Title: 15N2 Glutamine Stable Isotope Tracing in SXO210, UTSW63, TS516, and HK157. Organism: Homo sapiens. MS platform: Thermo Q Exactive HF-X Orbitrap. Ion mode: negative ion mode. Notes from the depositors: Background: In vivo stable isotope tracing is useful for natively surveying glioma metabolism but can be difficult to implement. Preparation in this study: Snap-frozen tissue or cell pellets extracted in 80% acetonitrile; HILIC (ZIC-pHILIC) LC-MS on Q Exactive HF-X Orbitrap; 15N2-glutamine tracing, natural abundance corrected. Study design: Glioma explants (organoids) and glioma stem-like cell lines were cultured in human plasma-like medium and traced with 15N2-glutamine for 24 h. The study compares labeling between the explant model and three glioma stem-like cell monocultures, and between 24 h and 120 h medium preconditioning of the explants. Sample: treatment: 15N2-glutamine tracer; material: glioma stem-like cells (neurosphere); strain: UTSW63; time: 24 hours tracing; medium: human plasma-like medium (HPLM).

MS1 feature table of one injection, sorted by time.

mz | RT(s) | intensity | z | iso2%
181.015 | 498 | 2.2e5 | - | -
241.960 | 498 | 1.4e5 | - | -
143.107 | 498 | 1.0e5 | - | -
305.997 | 498 | 8.0e4 | - | -
157.062 | 498 | 7.2e4 | - | -
285.034 | 498 | 7.2e4 | - | -
208.020 | 498 | 7.0e4 | - | -
409.945 | 498 | 6.8e4 | - | -
321.087 | 498 | 6.5e4 | - | -
289.966 | 498 | 6.3e4 | - | -
343.091 | 498 | 5.7e4 | - | -
119.011 | 498 | 4.6e4 | - | -
242.985 | 499 | 9.7e4 | - | -
290.023 | 499 | 8.5e4 | - | -
219.062 | 499 | 6.8e4 | - | -
227.983 | 499 | 6.5e4 | - | -
171.031 | 499 | 4.9e4 | - | -
116.071 | 499 | 4.6e4 | - | -
301.065 | 500 | 1.1e5 | - | -
334.125 | 500 | 1.0e5 | - | -
115.999 | 502 | 5.1e5 | - | -
128.010 | 502 | 1.7e5 | - | -
169.056 | 502 | 7.9e4 | - | -
418.901 | 502 | 4.8e4 | - | -
339.927 | 502 | 4.8e4 | - | -
160.061 | 502 | 4.5e4 | - | -
181.071 | 502 | 3.7e4 | - | -
267.072 | 503 | 1.4e5 | - | -
451.040 | 503 | 6.8e4 | - | -
379.082 | 503 | 5.2e4 | - | -
189.989 | 503 | 4.7e4 | - | -
119.059 | 503 | 4.4e4 | - | -
140.986 | 503 | 4.1e4 | - | -
119.947 | 503 | 4.0e4 | - | -
310.902 | 503 | 3.1e4 | - | -
154.012 | 504 | 4.3e5 | - | -
115.003 | 504 | 2.2e5 | - | -
251.989 | 504 | 2.0e5 | - | -
236.015 | 504 | 1.9e5 | - | -
287.049 | 504 | 1.7e5 | - | -
487.100 | 504 | 1.6e5 | - | -
169.986 | 504 | 1.1e5 | - | -
217.007 | 504 | 9.7e4 | - | -
251.070 | 504 | 8.3e4 | - | -
267.963 | 504 | 5.3e4 | - | -
291.981 | 504 | 4.4e4 | - | -
227.944 | 504 | 3.5e4 | - | -
379.909 | 504 | 3.1e4 | - | -
429.058 | 505 | 3.6e5 | 1 | -
428.026 | 505 | 3.3e5 | 1 | -
377.085 | 505 | 1.0e5 | - | -
141.020 | 505 | 8.0e4 | - | -
133.027 | 505 | 7.2e4 | - | -
302.890 | 505 | 6.8e4 | - | -
214.033 | 505 | 6.2e4 | - | -
193.026 | 505 | 4.9e4 | - | -
115.920 | 505 | 4.5e4 | - | -
547.121 | 505 | 4.3e4 | - | -
116.025 | 505 | 4.3e4 | - | -
157.006 | 505 | 4.2e4 | - | -
380.905 | 505 | 4.0e4 | - | -
299.026 | 505 | 3.9e4 | - | -
238.910 | 505 | 3.7e4 | - | -
440.872 | 505 | 3.6e4 | - | -
109.004 | 506 | 5.9e5 | - | -
87.045 | 506 | 5.9e5 | - | -
116.928 | 506 | 1.1e5 | - | -
132.034 | 506 | 4.7e4 | - | -
378.880 | 506 | 4.2e4 | - | -
154.966 | 506 | 4.0e4 | - | -
538.860 | 506 | 3.8e4 | - | -
175.061 | 506 | 3.6e4 | - | -
341.923 | 506 | 3.1e4 | - | -
170.046 | 507 | 6.7e4 | - | -
280.957 | 507 | 6.3e4 | - | -
362.906 | 507 | 6.3e4 | - | -
274.104 | 507 | 4.8e4 | - | -
101.080 | 507 | 3.6e4 | - | -
137.981 | 507 | 3.3e4 | - | -
164.011 | 509 | 5.8e5 | 2 | -
366.986 | 509 | 2.8e5 | 1 | -
291.083 | 509 | 1.6e5 | - | -
134.046 | 509 | 1.5e5 | - | -
433.015 | 509 | 1.5e5 | - | -
448.989 | 509 | 1.2e5 | - | -
223.020 | 509 | 6.9e4 | - | -
333.023 | 509 | 5.5e4 | - | -
488.982 | 509 | 4.1e4 | - | -
197.958 | 509 | 3.9e4 | - | -
280.903 | 509 | 3.5e4 | - | -
229.083 | 509 | 3.2e4 | - | -
173.957 | 510 | 2.3e5 | 1 | -
215.067 | 510 | 1.5e5 | - | -
174.954 | 510 | 1.3e5 | - | -
346.993 | 510 | 1.2e5 | - | -
218.067 | 510 | 8.4e4 | - | -
209.934 | 510 | 7.6e4 | - | -
259.920 | 510 | 7.3e4 | - | -
318.921 | 510 | 5.1e4 | - | -
286.973 | 510 | 5.1e4 | - | -
